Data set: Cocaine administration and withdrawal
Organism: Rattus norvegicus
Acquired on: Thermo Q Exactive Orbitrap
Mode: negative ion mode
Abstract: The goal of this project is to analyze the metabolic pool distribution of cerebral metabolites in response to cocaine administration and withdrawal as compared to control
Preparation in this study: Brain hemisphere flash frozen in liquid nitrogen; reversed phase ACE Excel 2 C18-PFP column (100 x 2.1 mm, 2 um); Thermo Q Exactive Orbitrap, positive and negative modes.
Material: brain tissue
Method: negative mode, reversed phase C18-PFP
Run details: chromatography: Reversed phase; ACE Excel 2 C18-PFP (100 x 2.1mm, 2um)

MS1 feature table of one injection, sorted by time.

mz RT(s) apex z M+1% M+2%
894.6 353 3.3e4 - - -
791.5 353 3.3e4 - - -
897.0 353 2.8e4 1 77 -
668.8 353 2.3e4 - - -
666.6 353 1.6e4 - - -
638.5 353 1.5e4 - - -
758.6 353 1.3e4 - - -
657.6 353 1.3e4 - - -
609.5 353 1.2e4 - - -
711.3 353 1.2e4 - - -
145.1 353 1.1e4 - - -
385.9 353 7.3e3 - - -
697.0 353 6.0e3 - - -
895.3 353 4.2e4 - - -
890.1 353 3.9e4 - - -
360.2 353 2.1e4 - - -
865.3 353 1.7e4 - - -
828.9 353 1.6e4 - - -
972.6 353 1.5e4 - - -
943.9 353 1.2e4 - - -
996.6 353 7.4e3 - - -
962.7 353 6.3e3 - - -
835.3 354 4.0e4 - - -
811.7 354 3.1e4 - - -
322.4 354 2.7e4 - - -
836.7 354 2.1e4 - - -
129.0 354 1.9e4 - - -
605.4 354 1.6e4 - - -
992.8 354 1.0e4 - - -
239.2 354 8.7e3 - - -
966.9 354 8.4e3 - - -
379.8 354 7.4e3 - - -
422.6 354 7.1e3 - - -
472.5 354 6.3e3 - - -
890.6 354 5.2e4 - - -
400.4 354 4.9e4 - - -
900.2 354 4.4e4 - - -
957.8 354 2.7e4 - - -
830.5 354 2.1e4 - - -
298.8 354 2.0e4 - - -
978.8 354 2.0e4 - - -
135.0 354 1.8e4 - - -
590.3 354 1.7e4 - - -
783.5 354 1.6e4 - - -
983.5 354 1.5e4 - - -
522.4 354 1.5e4 - - -
946.3 354 1.5e4 - - -
992.3 354 1.3e4 - - -
610.4 354 1.2e4 - - -
788.5 354 1.2e4 - - -
95.0 354 1.2e4 - - -
880.7 354 1.1e4 - - -
955.3 354 1.1e4 - - -
757.8 354 1.1e4 - - -
576.3 354 9.9e3 - - -
968.5 354 9.9e3 - - -
704.8 354 9.6e3 - - -
950.4 354 9.2e3 1 87 -
750.8 354 8.9e3 - - -
777.5 354 8.4e3 - - -
863.3 355 4.6e4 1 50 -
655.1 355 3.5e4 - - -
581.5 355 3.1e4 - - -
375.1 355 2.7e4 - - -
389.2 355 2.4e4 - - -
387.6 355 2.4e4 - - -
689.3 355 2.0e4 - - -
604.4 355 1.9e4 - - -
121.0 355 1.7e4 - - -
669.5 355 1.6e4 - - -
580.4 355 1.6e4 - - -
774.5 355 1.5e4 - - -
113.0 355 1.2e4 - - -
806.4 355 1.1e4 - - -
813.1 355 1.0e4 - - -
525.6 355 8.4e3 - - -
794.8 355 6.1e3 - - -
566.3 355 6.3e4 1 31 -
368.6 355 4.4e4 - - -
903.4 355 2.1e4 - - -
297.3 355 2.0e4 - - -
667.7 355 1.8e4 - - -
855.1 355 1.5e4 - - -
852.5 355 1.3e4 - - -
388.5 355 1.3e4 - - -
817.5 355 1.3e4 1 61 -
533.0 355 1.0e4 - - -
823.2 355 8.9e3 - - -
998.5 355 7.1e3 - - -
299.2 356 5.4e4 - - -
435.3 356 5.4e4 1 27 -
687.6 356 3.9e4 1 35 30
603.6 356 2.7e4 - - -
367.3 356 2.5e4 - - -
729.8 356 1.5e4 - - -
678.6 356 1.5e4 - - -
931.9 356 1.5e4 - - -
520.4 356 1.4e4 - - -
494.0 356 1.3e4 - - -
944.8 356 1.3e4 - - -
942.9 356 1.2e4 - - -
974.7 356 1.1e4 - - -
702.5 356 1.0e4 - - -
747.6 356 9.4e3 - - -
748.7 356 8.5e3 - - -
366.4 356 8.0e3 - - -
612.5 356 6.4e3 - - -
408.5 356 4.6e4 - - -
423.2 356 1.7e4 - - -
917.3 356 1.5e4 - - -
407.2 356 1.5e4 - - -
613.7 356 1.3e4 - - -
927.2 356 1.3e4 - - -
954.3 356 1.0e4 - - -
654.7 356 9.6e3 - - -
618.7 356 9.4e3 - - -
449.3 356 9.2e3 - - -
615.4 356 8.0e3 - - -
425.3 356 7.9e3 - - -
537.6 356 7.0e3 - - -
467.6 356 6.0e3 - - -
508.5 356 2.5e4 - - -
693.4 356 1.7e4 - - -
945.9 356 1.5e4 - - -
509.5 356 1.4e4 - - -
675.8 356 1.3e4 - - -
399.9 356 1.2e4 - - -
984.2 356 1.1e4 1 69 -
926.2 356 1.0e4 - - -
940.2 356 1.0e4 - - -
685.4 356 9.5e3 - - -
549.5 356 6.7e3 - - -
241.3 357 6.3e4 1 26 -
499.9 357 5.6e4 1 48 -
358.9 357 5.6e4 - - -
661.7 357 4.3e4 - - -
323.3 357 2.2e4 - - -
561.6 357 2.1e4 1 38 -
501.5 357 1.8e4 - - -
622.6 357 1.8e4 - - -
493.0 357 1.3e4 - - -
473.5 357 1.3e4 - - -
778.9 357 7.1e3 - - -
639.9 357 5.0e4 1 33 -
988.8 357 3.6e4 1 56 -
429.2 357 3.4e4 - - -
410.5 357 3.0e4 - - -
530.2 357 2.6e4 1 44 -
339.4 357 2.6e4 - - -
424.0 357 2.0e4 - - -
827.6 357 1.9e4 - - -
485.5 357 1.8e4 - - -
532.4 357 1.6e4 - - -
185.1 357 1.6e4 - - -
856.2 357 1.4e4 - - -
307.3 357 1.4e4 - - -
919.5 357 1.2e4 - - -
624.0 357 1.2e4 - - -
653.5 357 9.3e3 - - -
249.2 357 7.2e3 - - -
450.6 357 6.7e3 - - -
401.4 357 6.2e4 - - -
848.4 357 4.6e4 - - -
910.0 357 1.8e4 - - -
636.9 357 1.7e4 1 52 -
487.1 357 1.3e4 1 37 -
683.5 357 1.2e4 - - -
828.0 357 1.2e4 - - -
924.3 357 1.2e4 - - -
494.5 357 1.1e4 - - -
448.5 357 9.3e3 - - -
485.2 357 8.4e3 - - -
795.7 357 8.2e3 - - -
779.6 357 7.0e3 - - -
884.1 358 1.9e4 - - -
782.8 358 1.6e4 - - -
674.6 358 1.6e4 - - -
506.4 358 1.4e4 - - -
829.9 358 1.4e4 - - -
701.5 358 1.2e4 - - -
536.7 358 1.1e4 - - -
438.4 358 9.7e3 - - -
932.2 358 8.3e3 - - -
660.7 358 5.1e4 - - -
901.2 358 3.4e4 - - -
731.0 358 2.5e4 - - -
605.9 358 2.4e4 - - -
621.0 358 2.2e4 - - -
856.7 358 2.1e4 - - -
878.3 358 2.1e4 1 53 -
451.4 358 1.4e4 - - -
844.9 358 1.2e4 - - -
799.6 358 1.2e4 - - -
934.2 358 1.1e4 - - -
985.7 358 1.0e4 - - -
819.7 358 1.0e4 - - -
936.1 358 9.9e3 1 75 -
601.2 358 8.7e3 - - -
993.9 358 8.5e3 - - -
839.8 358 6.8e3 - - -
